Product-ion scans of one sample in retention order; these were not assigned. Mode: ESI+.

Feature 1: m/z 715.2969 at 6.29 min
strong (>30%): 184.0730 574.5073 697.5806 680.4976 574.4797 142.0923

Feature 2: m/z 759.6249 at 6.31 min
strong (>30%): 184.0738 185.0762
medium (5-30%): 757.1525 125.0007 184.9632
weak (<5%): 86.0987 497.3447

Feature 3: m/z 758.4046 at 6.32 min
strong (>30%): 184.0734
medium (5-30%): 756.1534 125.0003 496.3407 184.8590 185.0655 185.1691 184.9666 86.0980
weak (<5%): 502.3301

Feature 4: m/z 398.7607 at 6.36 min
strong (>30%): 319.1942 398.7651
medium (5-30%): 295.1924
weak (<5%): 86.0999

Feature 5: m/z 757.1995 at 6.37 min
strong (>30%): 184.0733
medium (5-30%): 185.0786 575.4952
weak (<5%): 124.9981

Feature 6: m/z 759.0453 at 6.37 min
strong (>30%): 184.0735
medium (5-30%): 125.0003
weak (<5%): 756.1498

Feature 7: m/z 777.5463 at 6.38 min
strong (>30%): 777.5413
medium (5-30%): 502.3303 478.3285 575.5023
weak (<5%): 649.4208 758.5643 737.4465 479.3334 649.9239 503.3279

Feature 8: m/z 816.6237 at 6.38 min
strong (>30%): 758.5713
medium (5-30%): 816.6225 184.0739

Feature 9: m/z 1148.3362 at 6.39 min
strong (>30%): 780.5554 758.5701 1148.3402
medium (5-30%): 781.5617 759.5704 721.4747 184.0738
weak (<5%): 597.4911

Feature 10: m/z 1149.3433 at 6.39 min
strong (>30%): 758.5729 780.5477 781.5574 1149.3354 759.5704 782.5648
medium (5-30%): 760.5726 184.0739

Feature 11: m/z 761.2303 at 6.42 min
strong (>30%): 184.0736 185.0765
medium (5-30%): 186.0779
weak (<5%): 759.1543

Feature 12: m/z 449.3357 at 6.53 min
strong (>30%): 59.0642
medium (5-30%): 431.2979 319.1806 181.0242

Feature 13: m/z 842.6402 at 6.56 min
strong (>30%): 784.5870
medium (5-30%): 842.6348 184.0738
weak (<5%): 783.4954

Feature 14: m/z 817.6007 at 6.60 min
strong (>30%): 817.5957 759.5737
medium (5-30%): 184.0734 758.5673
weak (<5%): 808.5853 809.5909

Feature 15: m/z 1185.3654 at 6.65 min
strong (>30%): 806.5677 780.5485
medium (5-30%): 807.5743 830.5701 784.5722 781.5592 785.6008 782.5460 831.5638 747.4980

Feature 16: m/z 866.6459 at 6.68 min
strong (>30%): 808.5865
medium (5-30%): 866.6340 184.0735

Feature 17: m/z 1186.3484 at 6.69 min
strong (>30%): 1186.3530 806.5729
medium (5-30%): 781.5667 807.5852 782.5674 808.5771 784.5814 780.5370 780.5620 758.5737

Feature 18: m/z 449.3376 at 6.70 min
strong (>30%): 449.3387 59.0633
weak (<5%): 350.3459

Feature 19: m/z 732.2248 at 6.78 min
strong (>30%): 184.0727
medium (5-30%): 730.2989 460.9536 732.2216 185.0835 386.9723 520.9389
weak (<5%): 591.5284

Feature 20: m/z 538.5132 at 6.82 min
strong (>30%): 283.0493 281.0517 505.1080 520.5137 264.2693 521.1396 417.0371 282.0518
medium (5-30%): 328.9630 147.0657

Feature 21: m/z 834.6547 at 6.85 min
strong (>30%): 184.0734
medium (5-30%): 831.9402 125.0004 524.3735
weak (<5%): 184.9617

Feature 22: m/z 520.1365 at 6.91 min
strong (>30%): 282.0548 520.1391 281.0536 504.1071
medium (5-30%): 327.9669 416.0337 326.9766 147.0675 342.0018 73.0467

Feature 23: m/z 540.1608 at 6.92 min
strong (>30%): 540.1636 283.0498 507.1044
medium (5-30%): 523.1385 285.0491 419.0351 284.0517 282.0535 281.0535 328.9650

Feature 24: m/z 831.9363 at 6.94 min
strong (>30%): 811.6008 810.6011 184.0734 812.6074
medium (5-30%): 773.5063 649.5115 786.6041 185.0773 744.5980
weak (<5%): 773.5853

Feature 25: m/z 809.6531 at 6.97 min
strong (>30%): 184.0735 750.5142 626.5206 786.6011
medium (5-30%): 604.5377 625.5146 749.5124 787.6079 146.9816
weak (<5%): 807.0144

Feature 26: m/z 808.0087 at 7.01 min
strong (>30%): 787.6061 786.6046 749.5101 184.0733 625.5174 788.6059
medium (5-30%): 603.5319 185.0764 146.9805
weak (<5%): 805.9935

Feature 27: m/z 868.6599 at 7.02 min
strong (>30%): 810.6039
medium (5-30%): 868.6503 184.0728

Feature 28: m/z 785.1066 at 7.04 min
strong (>30%): 184.0733
medium (5-30%): 783.5715 760.5917 782.5675 761.5910 185.0746

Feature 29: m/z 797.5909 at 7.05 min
strong (>30%): 786.6025 184.0730
medium (5-30%): 787.6046 749.5063 625.5180

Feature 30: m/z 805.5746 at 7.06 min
strong (>30%): 805.5730
medium (5-30%): 502.3282 506.3624
weak (<5%): 603.5394 663.4390 786.5927 184.0737 765.4784 665.4472 663.9451

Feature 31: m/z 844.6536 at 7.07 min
strong (>30%): 786.6022
medium (5-30%): 844.6544 184.0733

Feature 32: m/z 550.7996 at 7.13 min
strong (>30%): 533.5355
medium (5-30%): 534.5089 532.5615 515.4865 431.4419 533.4981 165.1592 534.5307 504.5092

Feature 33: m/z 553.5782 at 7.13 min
strong (>30%): 535.5295 265.2734 264.2701
medium (5-30%): 517.5200 283.2843 282.2809 252.2702 253.2738 505.5197

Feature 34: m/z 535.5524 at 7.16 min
strong (>30%): 265.2729 264.2693
medium (5-30%): 517.5201 283.2846 282.2803 253.2726 252.2690 505.5204

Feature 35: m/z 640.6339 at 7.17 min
strong (>30%): 88.1138
medium (5-30%): 535.5420 553.5439 89.1177 264.2649 535.5145 605.5967 265.2718 534.5352
weak (<5%): 250.1783

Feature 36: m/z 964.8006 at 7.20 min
strong (>30%): 574.5182 964.7922
medium (5-30%): 413.2656

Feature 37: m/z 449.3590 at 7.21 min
strong (>30%): 59.0634

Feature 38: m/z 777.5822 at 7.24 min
strong (>30%): 386.2757 385.2748 392.2929 636.5452 393.2973
medium (5-30%): 184.0744 509.2856 759.5486 760.3010
weak (<5%): 508.2863

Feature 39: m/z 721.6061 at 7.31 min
strong (>30%): 580.5376
medium (5-30%): 579.5352

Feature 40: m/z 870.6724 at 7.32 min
strong (>30%): 812.6157
medium (5-30%): 870.6639 184.0743

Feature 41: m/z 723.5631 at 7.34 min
strong (>30%): 582.5453 723.5638
medium (5-30%): 580.5395 581.5433

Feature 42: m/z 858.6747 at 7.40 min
strong (>30%): 800.6172
medium (5-30%): 858.6677 184.0732

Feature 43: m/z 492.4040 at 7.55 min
strong (>30%): 102.1283 492.4015
medium (5-30%): 475.2947 363.1702 307.1069 419.2343 251.0460 88.1146

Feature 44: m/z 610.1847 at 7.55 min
strong (>30%): 610.1857 355.0712
medium (5-30%): 281.0527 221.0850 267.0004 400.9868 415.0381 577.1236
weak (<5%): 489.0546 147.0663

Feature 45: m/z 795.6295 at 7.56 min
strong (>30%): 795.6273
medium (5-30%): 736.5573 612.5712
weak (<5%): 132.1375 606.5518 184.0711 780.5596 788.6060 793.0695 784.5580

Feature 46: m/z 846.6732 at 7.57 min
strong (>30%): 788.6183
medium (5-30%): 846.6666 184.0734

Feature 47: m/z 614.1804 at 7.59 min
strong (>30%): 614.1818
medium (5-30%): 357.0691 359.0630 358.0626
weak (<5%): 493.0550 269.0000 356.0659 283.0449 266.9992 355.0664

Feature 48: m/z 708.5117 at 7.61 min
strong (>30%): 708.5103 663.4551 607.3900
medium (5-30%): 551.3284 495.2674
weak (<5%): 439.2067

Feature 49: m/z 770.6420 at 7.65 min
strong (>30%): 752.6447 184.0735 629.5908
medium (5-30%): 590.5845 629.5585 369.3526 250.2529 762.5967 590.6099 572.5861

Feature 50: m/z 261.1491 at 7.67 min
strong (>30%): 98.9753 140.0063 99.9802 159.0005 159.0310 141.0029
medium (5-30%): 200.0503 141.0436 160.0349 201.0661

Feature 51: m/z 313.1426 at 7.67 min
strong (>30%): 149.0232 91.0552 313.1415 205.0901
medium (5-30%): 296.1985 239.0763
weak (<5%): 271.9518

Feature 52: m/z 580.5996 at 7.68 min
strong (>30%): 562.5585 264.2692
medium (5-30%): 292.2996 544.5504 563.5872
weak (<5%): 88.1141 252.2673 282.2810

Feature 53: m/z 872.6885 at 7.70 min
strong (>30%): 814.6331 872.6799
medium (5-30%): 184.0728

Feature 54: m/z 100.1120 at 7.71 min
strong (>30%): 55.0577 100.1148 83.0879
medium (5-30%): 53.0448

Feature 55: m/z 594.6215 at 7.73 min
strong (>30%): 594.6148 577.5928 88.1137 559.5321
medium (5-30%): 335.2607 488.5020 151.1437 577.5143 559.4928 534.5261

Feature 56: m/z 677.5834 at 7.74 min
strong (>30%): 677.5870 579.5312
medium (5-30%): 59.0632
weak (<5%): 428.3633 59.0746

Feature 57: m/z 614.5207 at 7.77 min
strong (>30%): 614.5283 579.5293
medium (5-30%): 315.2827 314.2758 313.2761 100.1134 341.2935 340.2943 339.2943 597.5510

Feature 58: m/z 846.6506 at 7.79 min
strong (>30%): 846.6393
medium (5-30%): 788.6190 184.0737
weak (<5%): 787.5639

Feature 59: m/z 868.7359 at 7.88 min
strong (>30%): 810.6047 809.5497
medium (5-30%): 685.5500 184.0725 630.6182 792.6848 809.5134

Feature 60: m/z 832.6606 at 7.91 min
strong (>30%): 832.6633
medium (5-30%): 773.5055 649.5139 774.6506
weak (<5%): 184.0741 691.6180 612.6107 803.1179 809.6366 626.5953

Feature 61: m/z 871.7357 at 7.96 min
strong (>30%): 813.6835 812.5661
medium (5-30%): 184.0723 871.7419 813.6130 784.6028 688.5705 811.5422 811.6592 643.5976

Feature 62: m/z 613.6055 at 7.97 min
strong (>30%): 578.5236 340.2949 314.2791
medium (5-30%): 313.2754 339.2912 596.5352

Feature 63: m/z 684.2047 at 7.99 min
strong (>30%): 684.2052 429.0907
medium (5-30%): 341.0192 355.0693 221.0862
weak (<5%): 281.0500 207.0323 266.9988 400.9886 147.0664

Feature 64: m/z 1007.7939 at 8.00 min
strong (>30%): 617.5125 413.2668 1007.7857

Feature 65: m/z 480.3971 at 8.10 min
strong (>30%): 480.3983 88.1138 89.1158
medium (5-30%): 420.3240
weak (<5%): 420.1807

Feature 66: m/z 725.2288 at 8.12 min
strong (>30%): 725.2295
medium (5-30%): 59.0633 335.1260 413.2643
weak (<5%): 708.6949 666.4989 665.4626

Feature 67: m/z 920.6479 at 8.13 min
strong (>30%): 920.6423 835.6675
medium (5-30%): 776.5956 652.5980
weak (<5%): 838.6201

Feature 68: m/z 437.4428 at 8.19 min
strong (>30%): 392.2937 88.1142 149.0244
medium (5-30%): 279.1569 150.0302 377.2060 167.0313 256.9622 254.1511 367.1966

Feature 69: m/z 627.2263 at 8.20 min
strong (>30%): 627.2322 592.5294
medium (5-30%): 295.1038 148.0684 207.0370 592.5620 209.0392 221.0838 371.1165 298.1085

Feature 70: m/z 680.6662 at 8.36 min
strong (>30%): 663.4514 680.6646
medium (5-30%): 607.3936 551.3289 495.2672 512.2489

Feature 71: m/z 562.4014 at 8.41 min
strong (>30%): 562.4063
medium (5-30%): 88.1125 550.6367 504.1927
weak (<5%): 133.0856 465.3935 413.2923 545.5204 504.2292 482.3994

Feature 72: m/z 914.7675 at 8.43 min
strong (>30%): 914.7729
medium (5-30%): 519.4857 547.5226 88.1134
weak (<5%): 855.5838 210.1855 856.8096 911.8758 731.5865 856.8469

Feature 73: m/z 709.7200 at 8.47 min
strong (>30%): 709.7175
medium (5-30%): 88.1139 604.6051 622.6150
weak (<5%): 264.2684 664.4337 589.5338 282.2785 59.0635 252.2628

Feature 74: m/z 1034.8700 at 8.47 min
strong (>30%): 644.5953 1034.8563
medium (5-30%): 413.2660 1017.8152 282.2793 638.5607
weak (<5%): 1017.7870 637.5613

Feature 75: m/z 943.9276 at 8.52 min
strong (>30%): 943.9315
medium (5-30%): 519.4886 547.5211 856.8185 778.5991 837.6814 413.2652 654.6241
weak (<5%): 210.1828 794.5652

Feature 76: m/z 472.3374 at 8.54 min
strong (>30%): 414.2662
medium (5-30%): 315.1750 315.1918 413.2444 165.0893 427.3121 132.1378

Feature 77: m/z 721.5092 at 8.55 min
strong (>30%): 580.5333
medium (5-30%): 451.2188 59.0623 719.2285
weak (<5%): 579.5334

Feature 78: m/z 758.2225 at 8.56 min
strong (>30%): 758.2220
medium (5-30%): 281.0520 503.1084 429.0895 341.0187 415.0375 355.0708 221.0848
weak (<5%): 147.0661 207.0328

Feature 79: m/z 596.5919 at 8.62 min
strong (>30%): 579.6090 596.5997
medium (5-30%): 561.5724 579.5551 543.5770 88.1128 137.1390
weak (<5%): 561.5944 578.5680

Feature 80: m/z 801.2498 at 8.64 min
strong (>30%): 184.0730 801.2504
medium (5-30%): 764.5242 59.0624 783.6744
weak (<5%): 780.5693 660.6359

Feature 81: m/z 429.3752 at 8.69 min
strong (>30%): 429.3735
medium (5-30%): 165.0912 205.1231 163.1147 401.3322 175.1177 88.1147
weak (<5%): 191.1019 233.1563 103.1320

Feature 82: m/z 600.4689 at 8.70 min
strong (>30%): 600.4683
medium (5-30%): 415.2489 383.3232 415.2711 133.0874 583.4479 313.2672 89.0625 439.3725 177.1228

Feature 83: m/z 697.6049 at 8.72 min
strong (>30%): 697.6016 370.3503
medium (5-30%): 369.3521 582.5525 59.0637 294.2162 680.5945 580.5255
weak (<5%): 580.5433 624.3751

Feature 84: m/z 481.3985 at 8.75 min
strong (>30%): 481.4040 88.1136
medium (5-30%): 89.1168 256.9990 394.2160
weak (<5%): 132.1360 90.1193 421.1922 101.1129 361.0662

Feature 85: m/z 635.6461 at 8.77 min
strong (>30%): 635.6435
medium (5-30%): 617.6241 59.0629 618.6338
weak (<5%): 618.5946 575.4989 618.4288 88.1136 618.4745 600.6196

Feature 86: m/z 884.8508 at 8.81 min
strong (>30%): 547.5202 884.8528
medium (5-30%): 210.1845 530.4940 227.2124

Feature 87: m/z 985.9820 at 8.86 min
strong (>30%): 985.9728
medium (5-30%): 547.5185 884.8542
weak (<5%): 950.7400 102.1289 561.5425 673.6363 968.8384 210.1870 886.8947

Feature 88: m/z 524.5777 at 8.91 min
strong (>30%): 524.5817
medium (5-30%): 132.1441 88.1137 184.0717 133.1422 506.3527 488.3925
weak (<5%): 437.2630 125.1309 116.1061

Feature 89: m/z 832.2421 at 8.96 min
strong (>30%): 832.2404
medium (5-30%): 355.0699 281.0511 221.0834 429.0891 503.1076
weak (<5%): 341.0177 415.0368 577.1268 266.9991

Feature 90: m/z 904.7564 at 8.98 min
strong (>30%): 904.7547
medium (5-30%): 631.4906 605.4766 575.5022 577.5192 853.7354 613.4825 869.7239 293.2118
weak (<5%): 887.7332

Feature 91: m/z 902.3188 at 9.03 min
strong (>30%): 902.3215
medium (5-30%): 88.1132 815.6962
weak (<5%): 184.0713 885.3611 551.5034

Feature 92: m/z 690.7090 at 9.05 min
strong (>30%): 690.7089
medium (5-30%): 88.1144 468.4130 490.3940 467.4209
weak (<5%): 673.6993 369.3561 673.6617 688.3521 440.3752

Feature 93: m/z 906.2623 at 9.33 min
strong (>30%): 906.2595
medium (5-30%): 429.0894 355.0707 341.0187 281.0515
weak (<5%): 221.0845 503.1077 295.1044 889.2365 207.0324

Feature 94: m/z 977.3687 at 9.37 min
strong (>30%): 88.1132 912.4951
medium (5-30%): 959.7023 917.6288 917.7338 661.4773 631.4634 721.4755 659.4913 593.3771

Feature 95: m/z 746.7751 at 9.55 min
strong (>30%): 88.1137 184.0744
medium (5-30%): 102.1298 729.7373 729.6328 729.6905 728.7300 645.5810 445.3609 369.3579

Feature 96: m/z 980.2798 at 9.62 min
strong (>30%): 980.2805
medium (5-30%): 429.0904 503.1098 355.0715 963.7326 281.0524 341.0195
weak (<5%): 221.0847 415.0356 963.2571

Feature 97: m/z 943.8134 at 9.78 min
strong (>30%): 624.5085 623.5035 926.7333 622.4943 598.4927
medium (5-30%): 597.4891 621.4900 339.2901 644.4752 646.4904

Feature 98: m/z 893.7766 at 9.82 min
strong (>30%): 548.4760 547.4731 876.7168
medium (5-30%): 574.4926 648.5059 596.4736 573.4889 622.4916 595.4739 620.4778

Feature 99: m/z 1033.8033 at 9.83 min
strong (>30%): 1033.7980 948.7151 973.7194
medium (5-30%): 975.7358 938.5658 923.7070 951.7201
weak (<5%): 998.6761 59.0627 899.7238

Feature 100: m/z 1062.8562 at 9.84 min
strong (>30%): 1062.8451
medium (5-30%): 977.7437
weak (<5%): 923.7233 88.1118 1002.7458 925.7319 900.6892 949.7299 901.7218 1003.6801

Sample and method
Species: Mus musculus
Health: control
Genotype: db/m
Material: plasma
Enos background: +/+
Dataset: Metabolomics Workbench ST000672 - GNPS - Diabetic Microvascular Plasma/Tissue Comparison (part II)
